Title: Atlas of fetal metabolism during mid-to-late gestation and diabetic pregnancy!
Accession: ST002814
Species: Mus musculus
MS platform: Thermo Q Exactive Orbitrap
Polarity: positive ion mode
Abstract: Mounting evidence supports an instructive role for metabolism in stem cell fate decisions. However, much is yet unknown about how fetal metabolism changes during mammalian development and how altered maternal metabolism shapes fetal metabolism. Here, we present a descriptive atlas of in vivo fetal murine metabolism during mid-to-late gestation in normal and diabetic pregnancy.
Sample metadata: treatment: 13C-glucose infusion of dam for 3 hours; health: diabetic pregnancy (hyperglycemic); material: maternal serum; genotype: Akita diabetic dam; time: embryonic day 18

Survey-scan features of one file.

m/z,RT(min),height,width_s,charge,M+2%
195.0840,2.41,8.7e4,39,-,-
323.1089,2.41,8.4e4,33,-,-
210.1092,2.46,1.1e5,45,-,-
199.1797,2.46,1.1e5,138,-,-
900.7955,2.46,1.0e5,42,-,-
212.1278,2.46,7.9e4,65,-,-
433.3292,2.46,7.7e4,335,-,-
207.1225,2.46,6.0e4,37,-,-
149.0456,2.52,7.8e4,46,-,-
257.1484,2.52,4.9e4,126,-,-
163.0611,2.52,4.4e4,37,-,-
404.3255,2.56,2.9e5,24,1,-
160.0963,2.56,2.3e5,106,-,-
248.1101,2.56,1.0e5,46,-,-
123.0489,2.56,8.4e4,21,-,-
402.3097,2.56,7.4e4,21,-,-
423.1813,2.56,6.4e4,30,-,-
154.0970,2.56,6.1e4,27,-,-
183.1012,2.56,4.6e4,21,-,-
609.3425,2.61,3.1e5,18,1,-
154.0493,2.61,1.6e5,34,-,-
159.1123,2.61,1.3e5,43,-,-
136.0389,2.61,1.2e5,27,-,-
124.0521,2.61,1.1e5,21,-,-
532.3531,2.61,8.3e4,33,-,-
107.0703,2.61,8.1e4,30,-,-
127.0499,2.61,6.0e4,31,-,-
105.0335,2.61,5.8e4,40,-,-
318.1896,2.61,4.7e4,30,-,-
123.0568,2.67,2.0e5,15,-,-
150.0578,2.67,1.9e5,37,-,-
123.0189,2.67,1.6e5,21,-,-
123.0696,2.67,1.6e5,21,-,-
130.0859,2.67,1.4e5,48,-,-
124.0965,2.67,1.2e5,24,-,-
518.3377,2.67,9.0e4,42,-,-
123.0587,2.67,8.5e4,21,-,-
150.0380,2.67,8.0e4,43,-,-
123.0923,2.67,7.3e4,18,-,-
656.3356,2.67,6.5e4,21,-,-
828.5486,2.67,4.8e4,15,-,-
202.2108,2.67,4.4e4,34,-,-
197.0567,2.67,4.1e4,28,-,-
190.0858,2.72,2.3e5,40,-,-
188.0913,2.72,1.9e5,56,-,-
262.0231,2.72,1.6e5,46,-,-
176.1275,2.72,1.6e5,34,-,-
304.2986,2.72,6.8e4,34,-,-
260.1846,2.72,6.5e4,37,-,-
429.3129,2.72,5.4e4,31,-,-
204.0684,2.72,3.6e4,31,-,-
176.0370,2.77,2.5e5,49,-,-
434.3356,2.77,9.0e4,25,-,-
147.0759,2.77,5.0e4,31,-,-
832.5810,2.77,4.0e4,15,-,-
157.0855,2.77,3.3e4,50,-,-
380.0853,2.82,1.6e5,56,-,-
234.1327,2.82,9.1e4,84,-,-
160.0422,2.82,6.6e4,31,-,-
212.0834,2.82,5.2e4,25,-,-
288.2521,2.82,4.2e4,25,-,-
208.1900,2.82,2.7e4,209,-,-
309.3250,2.87,3.7e5,46,1,-
206.0842,2.87,1.3e5,25,-,-
271.0735,2.87,8.6e4,37,-,-
231.1330,2.87,6.9e4,62,-,-
220.1358,2.87,6.1e4,37,-,-
130.0648,2.87,5.9e4,53,-,-
160.1075,2.87,4.7e4,25,-,-
233.0912,2.92,3.5e5,44,1,-
190.1067,2.92,2.9e5,310,-,-
178.0527,2.92,6.5e4,53,-,-
441.1500,2.92,4.4e4,16,-,-
295.3097,2.92,4.0e4,22,-,-
192.1408,2.92,3.6e4,22,-,-
170.0806,2.92,3.5e4,57,-,-
231.2503,2.92,3.1e4,16,-,-
148.1327,2.97,4.1e5,37,1,-
144.0651,2.97,3.1e5,50,1,-
232.1534,2.97,2.2e5,94,-,-
142.0859,2.97,1.5e5,40,-,-
122.0810,2.97,4.7e4,120,-,-
244.9966,2.97,4.7e4,31,-,-
212.1049,2.97,3.6e4,41,-,-
281.2940,3.02,3.9e5,44,-,-
286.1022,3.02,2.1e5,41,1,-
154.0605,3.02,8.3e4,44,-,-
109.0318,3.02,7.2e4,25,-,-
118.1225,3.02,4.1e4,31,-,-
211.1432,3.02,3.1e4,51,-,-
85.0651,3.02,2.9e4,22,-,-
168.1014,3.08,1.9e5,38,1,-
168.0650,3.08,5.7e4,31,-,-
183.1011,3.08,2.1e4,42,-,-
151.0610,3.13,1.5e5,45,-,-
113.0709,3.13,6.4e4,28,-,-
240.9993,3.13,6.2e4,41,-,-
236.0440,3.13,4.6e4,41,-,-
113.0345,3.13,2.8e4,41,-,-
212.1003,3.13,2.5e4,16,-,-
